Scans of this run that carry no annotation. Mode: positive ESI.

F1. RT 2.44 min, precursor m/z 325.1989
m/z	abundance
151.054	0.117
152.062	0.946
153.069	0.998
154.075	0.072
155.066	0.050
167.087	0.041
168.058	0.215
169.063	0.080
171.081	0.115
175.015	0.107
177.070	0.049
178.078	0.035
179.063	0.070
179.085	0.071
181.082	0.031
187.033	0.052
195.081	0.118
205.067	0.070
215.026	0.635
216.031	0.032
223.080	0.084
227.087	0.045
228.094	0.362
229.102	0.263
233.037	0.931
234.042	0.046
251.047	1.000
252.047	0.068
309.074	0.056
325.199	0.499

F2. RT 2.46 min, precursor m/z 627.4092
m/z	abundance
301.140	0.074
325.199	0.441
326.202	0.103
327.078	1.000
327.202	0.040
328.081	0.281
329.157	0.078
335.173	0.038
339.238	0.051
541.993	0.047
624.033	0.192

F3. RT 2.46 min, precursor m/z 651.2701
m/z	abundance
181.084	0.029
237.112	0.036
309.138	0.029
311.142	0.049
321.238	0.116
322.245	0.171
323.145	0.046
325.198	1.000
326.199	0.172
327.080	0.124
327.141	0.032
327.202	0.059
329.193	0.035
335.164	0.040
339.218	0.100
349.058	0.039
349.226	0.030
351.180	0.035
353.180	0.163
353.233	0.053
354.185	0.044
354.231	0.052

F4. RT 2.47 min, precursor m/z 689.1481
m/z	abundance
347.123	0.207
349.061	0.814
349.286	0.081
350.066	0.114
351.250	0.074
353.265	0.071
355.220	0.047
363.074	1.000
363.288	0.151
364.080	0.266
364.292	0.072
365.136	0.405
365.202	0.060
365.264	0.225
371.187	0.047

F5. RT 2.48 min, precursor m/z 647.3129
m/z	abundance
305.137	0.035
311.148	0.029
319.219	0.038
320.224	0.035
320.256	0.037
321.185	0.042
321.241	1.000
322.240	0.146
322.267	0.120
323.145	0.045
323.242	0.036
323.275	0.040
325.198	0.216
326.199	0.029
327.081	0.026
335.165	0.047
347.124	0.058
349.061	0.201
350.063	0.069
353.182	0.034
355.211	0.039

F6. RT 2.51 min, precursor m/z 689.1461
m/z	abundance
335.168	0.040
337.106	0.038
342.100	0.041
347.125	0.130
348.126	0.050
349.061	0.550
349.206	0.030
350.063	0.106
351.254	0.029
352.177	0.028
353.264	0.033
363.076	1.000
363.199	0.032
363.287	0.081
364.077	0.238
365.089	0.028
365.137	0.292
365.196	0.042
365.268	0.163
366.145	0.055

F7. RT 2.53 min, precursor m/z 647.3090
m/z	abundance
237.116	0.039
319.219	0.045
320.229	0.043
320.262	0.045
321.241	1.000
322.245	0.218
322.269	0.229
323.149	0.059
323.247	0.056
325.198	0.095
339.212	0.047
347.122	0.048
349.061	0.171
349.279	0.042
353.183	0.094

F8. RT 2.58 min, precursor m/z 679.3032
m/z	abundance
181.085	0.038
209.077	0.043
235.106	0.038
321.242	0.101
322.249	0.075
322.269	0.100
323.246	0.039
325.190	0.042
336.237	0.039
337.108	0.123
337.163	0.062
337.204	0.063
338.233	0.032
339.215	1.000
340.216	0.175
341.157	0.059
343.226	0.200
344.228	0.037
353.167	0.042
355.211	0.046
365.134	0.045
377.092	0.073
378.099	0.034
379.293	0.036
381.188	0.042
381.224	0.032
383.195	0.033
439.315	0.039

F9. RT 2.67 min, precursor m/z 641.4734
m/z	abundance
257.145	0.024
275.154	0.056
301.141	0.026
321.240	0.028
339.215	0.028
341.094	0.317
342.097	0.062
343.223	1.000
344.226	0.179
345.237	0.067

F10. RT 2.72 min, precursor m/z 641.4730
m/z	abundance
275.152	0.059
321.241	0.023
341.093	0.436
342.099	0.081
343.223	1.000
344.226	0.153
345.238	0.094
356.220	0.020

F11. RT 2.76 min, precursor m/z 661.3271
m/z	abundance
205.082	0.024
277.184	0.028
309.206	0.050
319.229	0.022
321.240	1.000
322.241	0.183
323.253	0.096
324.253	0.023
341.097	0.031
343.220	0.192
359.198	0.041
360.202	0.024
363.076	0.745
364.083	0.120
365.081	0.023
365.132	0.020
365.197	0.028
367.249	0.044
377.096	0.036
377.197	0.024
459.351	0.051
561.402	0.033
575.333	0.024
659.412	0.042

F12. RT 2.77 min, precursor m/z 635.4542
m/z	abundance
223.097	0.028
241.111	0.032
259.122	0.100
275.152	0.024
319.193	0.060
321.235	0.042
331.191	0.022
337.204	0.407
338.210	0.074
339.216	0.119
340.222	0.025
341.096	0.422
342.097	0.039
355.215	1.000
356.220	0.183
357.229	0.050
373.227	0.119
375.245	0.026
593.234	0.023
633.354	0.020
635.456	0.026

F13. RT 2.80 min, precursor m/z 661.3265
m/z	abundance
277.183	0.020
320.250	0.023
321.240	1.000
322.244	0.222
323.257	0.059
324.261	0.023
343.222	0.072
363.077	0.542
364.077	0.094
367.245	0.044
377.091	0.020

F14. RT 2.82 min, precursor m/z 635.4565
m/z	abundance
223.097	0.021
241.111	0.059
259.122	0.112
275.152	0.026
295.115	0.021
319.195	0.078
321.238	0.051
337.205	0.468
338.208	0.071
339.214	0.198
341.094	1.000
342.098	0.062
355.216	0.952
356.219	0.200
357.222	0.030
373.228	0.077
635.452	0.066

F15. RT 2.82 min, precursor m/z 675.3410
m/z	abundance
147.119	0.027
179.144	0.030
181.079	0.046
205.079	0.036
219.095	0.102
233.109	0.040
245.227	0.036
257.143	0.024
259.121	0.026
263.239	0.094
281.247	0.028
283.268	0.034
320.250	0.026
321.239	0.996
322.244	0.305
323.249	0.069
335.217	0.025
337.106	0.089
337.168	0.027
337.207	0.082
339.214	0.607
340.216	0.047
341.091	0.045
343.223	0.576
344.226	0.079
345.222	0.032
352.283	0.030
355.218	0.107
375.157	0.031
375.211	0.037
377.091	1.000
377.270	0.031
378.094	0.143
379.103	0.034
379.279	0.069
381.240	0.026

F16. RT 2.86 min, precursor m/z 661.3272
m/z	abundance
321.241	1.000
322.243	0.205
323.253	0.073
343.224	0.048
363.076	0.674
364.078	0.119
367.248	0.046

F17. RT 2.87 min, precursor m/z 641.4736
m/z	abundance
275.154	0.026
301.140	0.064
339.219	0.033
341.094	1.000
342.097	0.213
343.222	0.217
344.226	0.043
345.239	0.081
357.229	0.028
375.244	0.034

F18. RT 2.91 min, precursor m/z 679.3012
m/z	abundance
209.077	0.028
239.133	0.116
240.134	0.035
247.241	0.042
257.142	0.277
258.149	0.034
265.250	0.037
275.152	0.550
276.154	0.080
283.265	0.068
293.163	0.062
319.208	0.024
321.237	0.027
323.251	0.043
337.157	0.027
339.142	0.037
339.214	1.000
340.218	0.185
341.088	0.029
343.226	0.027
345.240	0.142
346.235	0.034
363.076	0.031
365.146	0.029
365.263	0.032
366.233	0.023
367.211	0.026
367.246	0.026
377.092	0.204
378.100	0.034
379.281	0.027
380.279	0.036
439.309	0.102
457.239	0.027
457.324	0.086
677.356	0.045

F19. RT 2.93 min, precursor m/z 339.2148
m/z	abundance
144.958	0.041
149.023	0.056
152.062	0.166
165.070	0.118
166.082	0.042
167.086	0.078
179.103	0.079
183.056	0.043
183.099	0.111
189.007	0.053
209.074	0.066
215.022	0.058
229.043	0.046
235.135	0.038
247.051	0.075
249.151	0.052
251.047	0.079
253.078	0.039
255.106	0.070
257.144	0.038
265.059	0.052
271.097	0.082
272.106	0.040
273.118	0.073
275.151	0.117
291.126	0.118
293.172	0.037
296.295	0.538
297.300	0.099
321.208	0.060
337.191	0.058
339.217	1.000

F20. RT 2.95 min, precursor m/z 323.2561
m/z	abundance
168.917	0.054
209.079	0.086
223.119	0.048
239.134	0.289
240.136	0.047
257.145	0.623
258.146	0.051
265.108	0.052
275.153	1.000
276.153	0.051
277.139	0.051
293.163	0.130
321.242	0.070
323.252	0.081

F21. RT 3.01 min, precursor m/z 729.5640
m/z	abundance
155.105	0.049
181.083	0.078
199.094	0.053
209.080	0.079
228.203	0.051
267.091	0.057
323.257	1.000
324.260	0.161
345.240	0.059
355.108	0.194
377.091	0.197
427.285	0.191
428.284	0.073
529.285	0.067
681.505	0.085
727.454	0.058

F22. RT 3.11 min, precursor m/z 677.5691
m/z	abundance
181.156	0.050
197.076	0.055
209.189	0.045
211.098	0.038
223.056	0.038
247.242	0.053
265.104	0.046
265.250	0.169
266.256	0.040
283.265	0.160
295.093	0.044
309.132	0.038
311.224	0.060
321.139	0.053
321.165	0.080
321.240	0.303
322.244	0.186
323.145	0.075
323.257	0.298
324.252	0.048
325.167	0.056
325.199	0.065
326.196	0.039
327.226	0.075
339.218	0.040
345.238	0.085
349.294	0.041
355.245	0.063
357.229	0.058
377.092	1.000
378.091	0.153
379.282	0.054
380.276	0.082
385.180	0.042
403.250	0.041
675.370	0.042

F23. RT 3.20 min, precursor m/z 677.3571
m/z	abundance
321.133	0.023
321.239	0.229
322.245	0.038
323.147	0.109
323.222	0.057
323.255	0.266
324.259	0.046
325.202	0.073
327.229	0.047
339.218	0.021
343.220	0.025
345.236	0.052
355.111	0.025
377.093	1.000
378.094	0.309
379.283	0.030
677.354	0.153

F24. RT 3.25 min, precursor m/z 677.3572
m/z	abundance
193.083	0.021
193.121	0.024
197.080	0.024
249.112	0.029
271.112	0.022
311.253	0.023
321.239	0.124
322.246	0.037
323.116	0.022
323.148	0.040
323.256	0.228
324.261	0.050
325.161	0.024
325.199	0.058
336.250	0.065
345.238	0.251
357.236	0.031
365.267	0.032
367.245	0.037
375.253	0.036
377.092	1.000
378.094	0.182
379.177	0.024
379.295	0.036
381.224	0.022
381.259	0.045

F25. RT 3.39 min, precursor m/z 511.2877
m/z	abundance
155.067	0.134
251.124	0.266
265.141	0.353
266.144	0.091
269.138	0.403
270.135	0.080
379.208	0.431
380.213	0.180
383.203	0.239
384.213	0.065
509.325	0.039
511.289	1.000

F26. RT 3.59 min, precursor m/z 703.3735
m/z	abundance
335.148	0.027
335.257	0.938
336.254	1.000
337.104	0.042
337.255	0.225
391.108	0.705
392.111	0.091
393.113	0.047
393.222	0.025

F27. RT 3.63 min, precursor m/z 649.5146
m/z	abundance
179.064	0.023
227.205	0.024
287.132	0.023
321.246	0.034
335.258	1.000
336.254	0.763
337.106	0.050
337.254	0.107
355.268	0.029
381.259	0.035
647.353	0.046
647.407	0.106

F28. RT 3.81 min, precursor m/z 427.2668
m/z	abundance
159.094	0.058
427.265	1.000

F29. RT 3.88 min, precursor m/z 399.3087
m/z	abundance
149.137	0.026
287.150	0.029
301.140	0.026
383.143	0.042
397.296	0.106
399.309	1.000

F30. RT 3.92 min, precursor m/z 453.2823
m/z	abundance
193.085	0.057
209.078	0.062
265.105	0.049
267.118	0.055
269.137	0.496
271.143	0.048
273.117	0.078
291.126	0.052
293.173	0.062
296.295	0.323
309.136	0.047
320.182	0.048
321.204	0.463
322.210	0.107
337.190	0.091
451.232	0.048
451.291	0.055
453.285	1.000

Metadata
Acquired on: maXis
Material: synthetic acyl ester mixture with fatty acid C12:0
Run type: standard
Method: LC-MS/MS, maXis Q-ToF, positive mode
Project: Synthetic mixtures of acyl esters
